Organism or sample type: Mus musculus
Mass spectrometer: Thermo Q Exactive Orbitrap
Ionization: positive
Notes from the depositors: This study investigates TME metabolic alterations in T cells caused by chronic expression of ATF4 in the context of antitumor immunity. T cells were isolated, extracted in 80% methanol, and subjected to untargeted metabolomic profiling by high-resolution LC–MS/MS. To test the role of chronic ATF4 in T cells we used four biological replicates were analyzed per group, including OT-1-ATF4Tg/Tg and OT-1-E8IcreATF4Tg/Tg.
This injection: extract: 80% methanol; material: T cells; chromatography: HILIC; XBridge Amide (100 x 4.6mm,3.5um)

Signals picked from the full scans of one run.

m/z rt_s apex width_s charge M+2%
120.0928 265 3.4e4 100 - -
247.1662 265 3.2e4 47 - -
173.0782 267 8.1e4 39 - -
66.0340 267 5.7e4 175 - -
166.0934 267 4.7e4 20 - -
65.0193 267 2.7e4 10 - -
184.1080 268 6.6e4 60 - -
264.9847 268 4.7e4 47 - -
149.0710 268 4.5e4 98 - -
118.1006 268 3.2e4 10 - -
198.9557 270 3.1e5 61 - -
182.9818 270 2.3e5 59 - -
524.5762 270 1.5e5 64 1 -
132.1193 270 1.5e5 25 - -
280.9586 270 7.0e4 72 - -
173.1647 270 6.9e4 55 - -
167.0077 270 4.6e4 61 - -
130.1058 270 3.8e4 147 - -
133.1104 270 2.8e4 15 - -
100.0393 270 2.6e4 83 - -
158.1539 270 2.4e4 17 - -
152.1434 272 3.6e4 20 - -
139.0974 272 3.5e4 51 - -
168.0912 272 3.3e4 74 - -
189.0522 273 1.8e5 42 - -
132.0844 273 1.3e5 35 - -
132.1129 273 7.4e4 8 - -
80.9478 273 2.7e4 17 - -
414.2146 277 5.6e5 24 1 -
445.2329 277 1.0e5 30 - -
395.2919 277 6.4e4 15 - -
654.3298 277 3.9e4 61 - -
296.9324 277 3.6e4 46 - -
132.1238 277 3.0e4 13 - -
132.0778 277 2.8e4 15 - -
118.0936 277 2.8e4 32 - -
144.1492 277 2.6e4 29 - -
215.1752 277 2.6e4 19 - -
83.0576 278 6.1e4 13 - -
198.1236 278 4.9e4 91 - -
218.1496 278 3.8e4 27 - -
83.0638 278 3.0e4 8 - -
161.0707 278 2.6e4 18 - -
124.0588 280 1.0e5 65 - -
138.1022 280 9.0e4 158 - -
134.0709 280 3.3e4 47 - -
208.0343 280 3.2e4 54 - -
184.1332 280 2.5e4 17 - -
75.0998 282 2.3e4 13 - -
425.1355 283 5.9e4 29 - -
231.1239 283 4.5e4 74 - -
200.9538 283 4.4e4 49 - -
377.2612 283 4.3e4 10 - -
783.5672 283 3.1e4 15 - -
158.8430 283 2.9e4 34 - -
473.2639 283 2.6e4 22 - -
214.1337 285 3.1e4 44 - -
195.1491 285 2.9e4 139 - -
189.1020 285 2.6e4 20 - -
170.8542 285 2.5e4 34 - -
186.0872 285 2.4e4 15 - -
138.0546 285 2.4e4 18 - -
152.1182 287 3.7e4 49 - -
156.8452 287 3.6e4 27 - -
200.1392 287 3.2e4 73 - -
197.0921 287 2.7e4 27 - -
186.1236 287 2.7e4 79 - -
171.0762 287 2.6e4 32 - -
132.0609 289 5.0e4 29 - -
188.1391 289 4.6e4 157 - -
191.0812 289 3.0e4 32 - -
205.1696 290 6.5e4 35 - -
272.1503 290 4.3e4 39 - -
191.1541 290 3.7e4 32 - -
82.0418 290 3.5e4 134 - -
136.0867 290 3.3e4 37 - -
113.1073 290 2.9e4 32 - -
552.6075 292 2.0e5 69 1 -
289.1865 292 6.8e4 136 - -
838.5543 292 4.2e4 37 - -
153.0659 292 2.8e4 64 - -
159.0997 292 2.3e4 19 - -
195.1603 294 4.6e5 66 - -
256.2995 294 4.7e4 27 - -
212.1392 294 3.7e4 71 - -
158.0923 294 3.2e4 44 - -
180.0766 294 3.2e4 29 - -
246.0985 294 3.0e4 27 - -
228.1128 295 3.8e4 64 - -
814.6838 295 3.1e4 24 - -
154.0609 295 2.8e4 66 - -
172.1078 295 2.7e4 19 - -
183.1492 295 2.5e4 25 - -
140.0687 295 2.5e4 35 - -
193.1447 295 2.3e4 27 - -
431.1284 297 1.8e5 44 1 -
104.1070 297 1.3e5 59 - -
270.3153 297 4.0e4 22 - -
118.0715 297 3.3e4 25 - -
415.1546 299 9.0e4 44 - -
83.0578 299 6.6e4 15 - -
166.0789 299 6.0e4 24 - -
812.5399 299 5.8e4 32 - -
196.1636 299 5.5e4 40 - -
522.5967 299 4.3e4 51 - -
836.5391 299 3.5e4 22 - -
130.0975 299 3.4e4 54 - -
214.1412 299 3.0e4 17 - -
193.0970 299 2.4e4 14 - -
118.0818 300 1.2e5 56 - -
60.0559 300 2.4e4 15 - -
84.0444 300 2.3e4 12 - -
240.1341 302 3.0e4 49 - -
228.1705 302 2.4e4 24 - -
703.5722 304 7.1e4 37 1 -
133.0990 305 2.0e5 15 - -
252.1089 305 5.1e4 96 - -
154.0972 305 5.0e4 113 - -
140.0816 305 3.8e4 152 - -
451.2258 307 5.2e5 51 1 -
508.5812 307 6.6e4 44 - -
251.1500 307 6.3e4 88 - -
788.5408 307 5.7e4 34 - -
133.0792 307 4.5e4 135 - -
393.1991 307 4.5e4 39 - -
229.1002 307 4.3e4 86 - -
288.2529 307 4.3e4 61 - -
841.5737 307 3.4e4 37 - -
785.3354 307 2.7e4 29 - -
111.0916 307 2.3e4 14 - -
181.1082 309 5.9e4 91 - -
814.5551 309 4.8e4 29 - -
156.0420 309 3.7e4 103 - -
224.1391 309 3.3e4 68 - -
336.1925 309 2.4e4 27 - -
393.1457 311 3.8e4 12 - -
180.1130 311 2.6e4 13 - -
183.1492 311 2.4e4 39 - -
132.0972 312 5.2e5 42 - -
880.5886 312 1.5e5 24 1 -
171.1126 312 8.1e4 118 - -
200.1028 312 7.6e4 452 - -
792.5632 312 6.9e4 24 - -
166.0797 312 5.8e4 27 - -
104.0528 312 3.3e4 47 - -
80.0369 312 2.6e4 88 - -
790.5567 314 4.7e5 25 - -
82.0525 314 4.3e5 146 - -
161.0919 314 1.3e5 46 - -
95.0239 314 8.9e4 108 - -
123.0791 314 6.1e4 98 - -
176.1029 314 3.0e4 57 - -
762.5251 316 1.5e5 24 1 -
854.5717 316 6.7e4 19 - -
150.0757 316 6.0e4 145 - -
815.6955 316 3.5e4 42 - -
789.5432 316 3.1e4 32 - -
200.1110 316 3.0e4 39 - -
284.3308 317 3.6e5 17 1 -
883.6069 317 8.7e4 22 - -
312.3619 317 8.6e4 17 - -
341.3967 317 7.2e4 20 - -
213.1596 317 5.4e4 94 - -
759.5698 317 3.6e4 19 - -
332.3306 317 3.2e4 15 - -
175.1311 317 2.7e4 20 - -
326.3775 317 2.5e4 51 - -
216.1227 317 2.5e4 46 - -
214.1338 317 2.4e4 10 - -
409.1428 319 3.3e4 32 - -
132.0972 321 4.8e5 25 - -
476.4065 321 7.6e4 29 1 -
126.0660 321 4.4e4 160 - -
146.1174 321 3.6e4 96 - -
244.1188 321 2.4e4 37 - -
791.5602 322 2.4e5 25 - -
170.0810 322 2.2e5 37 - -
882.6037 322 1.4e5 22 - -
256.2995 322 7.1e4 14 - -
168.0654 322 6.1e4 32 - -
270.3152 322 4.9e4 12 - -
132.1425 322 4.5e4 93 - -
855.5747 322 3.8e4 19 - -
828.5114 322 3.5e4 19 - -
269.1071 322 3.1e4 147 - -
818.5871 322 2.9e4 19 - -
884.6093 322 2.5e4 15 - -
140.0684 322 2.4e4 10 - -
196.1079 322 2.4e4 17 - -
304.1667 324 8.7e4 22 - -
231.1429 324 8.6e4 76 - -
148.9609 326 1.1e5 39 - -
213.1131 326 2.8e4 34 - -
138.0545 326 2.4e4 19 - -
118.0826 327 1.3e5 20 - -
164.9349 329 9.7e4 42 - -
524.3707 329 3.9e4 10 - -
846.6158 329 2.5e4 14 - -
161.0707 329 2.3e4 10 - -
132.0971 331 5.6e5 19 - -
118.0824 331 1.2e5 54 - -
371.2282 331 5.7e4 29 - -
522.3551 331 4.7e4 7 - -
319.1660 331 2.7e4 44 - -
171.0843 331 2.6e4 24 - -
197.0920 331 2.3e4 22 - -
138.0662 332 8.1e4 162 - -
300.9456 332 5.2e4 32 - -
158.1901 332 4.8e4 8 - -
192.0395 332 4.0e4 108 - -
455.3471 332 3.9e4 7 - -
196.1806 332 3.7e4 10 - -
491.3238 332 3.5e4 7 - -
123.0998 332 2.4e4 22 - -
496.3392 334 1.3e5 10 - -
132.0847 334 1.3e5 32 - -
188.2006 334 5.1e4 19 - -
502.2925 334 3.5e4 7 - -
285.2167 334 3.3e4 24 - -
132.0975 336 4.9e5 17 - -
132.1201 336 1.0e5 19 - -
150.9765 336 6.1e4 118 - -
482.3594 336 4.0e4 7 - -
208.0135 336 3.8e4 100 - -
230.1494 336 3.3e4 17 - -
168.1018 336 2.8e4 20 - -
236.9149 336 2.7e4 84 - -
159.0996 336 2.4e4 8 - -
152.0816 336 2.4e4 24 - -
218.9430 338 3.6e5 68 - -
234.9169 338 1.4e5 61 - -
122.9641 338 9.6e4 69 - -
114.8927 338 8.6e4 44 - -
389.2792 338 8.5e4 17 1 -
220.9410 338 5.6e4 59 - -
161.9927 338 5.6e4 125 - -
166.0800 338 5.6e4 9 - -
316.9196 338 3.6e4 25 - -
235.1802 338 3.2e4 10 - -
184.1332 338 3.2e4 59 - -
181.1698 338 2.9e4 10 - -
398.2407 339 5.9e4 15 - -
166.9505 339 5.7e4 118 - -
163.0267 339 4.8e4 47 - -
218.1208 339 2.7e4 57 - -
166.0932 341 4.6e4 59 - -
143.1176 341 3.4e4 44 - -
142.0865 341 2.5e4 39 - -
251.0483 343 4.1e4 59 - -
169.1698 343 3.4e4 7 - -
218.1496 343 2.5e4 27 - -
341.2945 344 2.0e5 10 1 -
182.1901 344 8.3e4 37 - -
253.1906 344 4.3e4 15 - -
182.1649 344 4.3e4 10 - -
132.0800 344 3.0e4 15 - -
234.1485 346 2.5e5 15 1 -
303.1198 346 1.7e5 12 1 -
282.1906 346 1.4e5 14 - -
166.0800 346 5.3e4 8 - -
132.1428 346 4.0e4 14 - -
536.6122 346 2.6e4 27 - -
195.1854 348 2.1e5 9 1 -
206.9818 348 1.7e5 30 - -
284.9719 348 4.8e4 36 - -
284.2328 348 4.5e4 14 - -
288.9847 348 2.9e4 19 - -
269.2583 348 2.9e4 15 - -
191.1540 348 2.3e4 7 - -
214.1911 349 6.9e5 8 1 -
191.0079 349 2.0e5 32 - -
434.3119 349 1.5e5 10 - -
175.0340 349 6.9e4 30 - -
288.2164 349 6.1e4 20 - -
228.1955 349 4.5e4 133 - -
118.1007 349 3.5e4 95 - -
208.9798 349 3.0e4 19 - -
147.1619 349 2.9e4 25 - -
258.1696 349 2.5e4 22 - -
221.1695 351 6.2e5 7 2 -
477.3083 351 2.7e5 7 1 -
133.0992 351 2.2e5 46 - -
146.0187 351 2.2e5 81 - -
132.1186 351 1.5e5 7 - -
167.1542 351 6.5e4 8 - -
251.2115 351 5.5e4 12 - -
132.1241 351 4.4e4 14 - -
250.2276 351 4.3e4 22 - -
305.2217 351 4.0e4 19 - -
492.4009 351 3.4e4 44 - -
199.0011 351 3.3e4 32 - -
256.1749 351 2.7e4 15 - -
132.0849 353 1.2e5 25 - -
158.0924 353 2.6e4 14 - -
61.0399 354 1.2e5 281 - -
132.0968 356 6.3e5 37 - -
112.1121 356 3.8e4 140 - -
244.7865 356 2.9e4 42 - -
396.3211 356 2.6e4 14 - -
152.0816 356 2.6e4 17 - -
146.1288 356 2.5e4 56 - -
139.0974 356 2.5e4 42 - -
269.1856 356 2.4e4 15 - -
230.1397 358 5.8e5 108 - -
132.0975 358 4.8e5 12 - -
378.3332 358 4.3e5 15 1 -
94.9296 358 5.1e4 39 - -
170.8542 358 5.0e4 57 - -
157.1699 358 4.8e4 57 - -
184.1807 358 4.5e4 73 - -
94.0651 358 4.4e4 425 - -
237.9786 358 4.4e4 39 - -
180.9872 358 4.2e4 46 - -
247.1663 358 4.1e4 85 - -
78.9557 358 3.7e4 29 - -
196.1694 358 3.7e4 7 - -
296.3055 358 3.0e4 24 - -
186.8281 358 2.8e4 36 - -
77.0709 358 2.3e4 32 - -
193.0972 358 2.3e4 20 - -
206.0773 360 9.3e4 56 - -
458.3768 360 7.0e4 8 2 -
285.2167 360 6.1e4 10 - -
144.9271 360 3.8e4 29 - -
127.1232 360 3.7e4 132 - -
133.1103 360 3.1e4 20 - -
201.1596 360 2.9e4 30 - -
81.0472 360 2.9e4 17 - -
179.0080 360 2.7e4 19 - -
140.0014 360 2.5e4 35 - -
125.0838 360 2.4e4 39 - -
156.1382 361 1.5e5 10 - -
165.1135 361 4.5e4 56 - -
118.0716 361 3.2e4 59 - -
200.1643 363 5.9e5 130 1 -
253.2271 363 7.9e4 8 - -
210.1348 363 6.5e4 19 - -
183.1239 363 4.4e4 46 - -
147.0538 363 3.7e4 103 - -
297.2531 363 3.5e4 18 - -
246.7839 363 2.9e4 41 - -
135.1012 363 2.3e4 35 - -
104.9923 365 4.3e5 64 - -
181.0282 365 3.9e5 54 1 -
202.9691 365 3.1e5 51 - -
165.0508 365 2.5e5 47 - -
382.3421 365 2.5e5 12 1 -
188.1755 365 1.8e5 41 - -
158.1651 365 1.7e5 46 - -
132.1100 365 1.5e5 73 - -
203.2228 365 1.4e5 13 - -
222.0546 365 1.3e5 54 - -
129.1387 365 1.0e5 39 - -
210.1122 365 5.9e4 30 - -
323.2687 365 5.9e4 13 - -
395.4097 365 5.5e4 24 - -
255.2428 365 5.3e4 17 - -
160.9014 365 5.1e4 32 - -
253.1907 365 4.9e4 17 - -
225.0717 365 4.8e4 34 - -
215.2230 365 4.4e4 12 - -
465.3663 365 4.2e4 8 - -
197.1033 365 3.7e4 10 - -
118.0932 365 3.5e4 66 - -
110.0601 365 3.5e4 117 - -
135.0028 365 2.9e4 71 - -
134.0707 365 2.8e4 32 - -
230.8098 365 2.6e4 36 - -
121.9694 365 2.6e4 12 - -
132.0713 365 2.3e4 20 - -
283.2376 366 2.8e5 19 1 -
170.0923 366 2.6e5 17 - -
112.8957 366 2.4e5 54 - -
267.2064 366 2.1e5 10 1 -
186.9952 366 1.4e5 15 - -
241.0492 366 1.2e5 39 - -
239.1749 366 8.9e4 8 - -
176.1392 366 8.2e4 20 - -
222.0047 366 4.7e4 17 - -
167.0483 366 3.8e4 32 - -
189.1021 366 3.5e4 84 - -
228.8126 366 3.5e4 27 - -
183.0613 366 3.3e4 20 - -
99.0917 366 3.0e4 123 - -
177.1021 366 3.0e4 110 - -
154.8802 366 2.9e4 30 - -
106.0685 366 2.4e4 27 - -
135.0803 366 2.3e4 30 - -
132.0966 368 6.3e5 20 - -
89.1073 368 4.9e5 37 - -
218.1748 368 4.2e5 25 1 -
198.2088 368 2.2e5 25 2 -
96.9218 368 1.5e5 51 - -
187.1439 368 1.0e5 30 - -
155.1542 368 9.5e4 10 - -
360.2010 368 7.5e4 29 - -
83.0577 368 6.6e4 37 - -
353.2580 368 6.3e4 8 - -
172.8514 368 4.3e4 42 - -
98.9188 370 5.0e4 51 - -
